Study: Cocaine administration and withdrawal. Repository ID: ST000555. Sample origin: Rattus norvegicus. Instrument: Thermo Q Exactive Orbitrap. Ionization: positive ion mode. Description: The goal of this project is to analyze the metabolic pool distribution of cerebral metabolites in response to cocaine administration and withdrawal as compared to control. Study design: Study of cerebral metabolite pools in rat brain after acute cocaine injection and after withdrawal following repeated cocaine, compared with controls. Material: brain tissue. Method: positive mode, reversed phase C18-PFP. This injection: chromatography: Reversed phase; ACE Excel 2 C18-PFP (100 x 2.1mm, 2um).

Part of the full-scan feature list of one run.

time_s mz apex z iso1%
267 489.8 2.9e4 - -
267 892.3 2.9e4 - -
267 821.3 2.8e4 1 45
267 940.5 2.8e4 - -
268 465.5 1.1e5 1 28
268 873.3 8.7e4 1 30
268 247.1 7.7e4 - -
268 870.5 7.4e4 - -
268 518.1 6.5e4 - -
268 810.7 4.2e4 - -
268 901.6 4.2e4 1 66
268 805.7 3.7e4 - -
268 283.9 3.5e4 - -
268 254.3 3.4e4 - -
268 471.0 2.8e4 - -
268 871.0 1.2e5 1 75
268 798.0 1.1e5 1 33
268 803.6 1.0e5 - -
268 255.4 8.2e4 - -
268 883.3 7.2e4 - -
268 887.8 5.6e4 1 54
268 921.0 5.5e4 - -
268 876.2 5.5e4 - -
268 993.0 4.8e4 - -
268 880.9 4.7e4 - -
268 519.2 4.6e4 1 54
268 684.4 4.1e4 1 41
268 815.7 3.2e4 - -
269 210.2 9.1e4 - -
269 258.0 5.3e4 - -
269 811.2 4.9e4 - -
269 449.3 4.9e4 - -
269 809.1 4.5e4 1 44
269 450.2 3.7e4 - -
269 880.5 2.9e4 - -
269 529.0 9.1e4 1 39
269 208.2 8.9e4 - -
269 713.9 5.7e4 - -
269 231.2 4.9e4 - -
269 232.2 3.9e4 - -
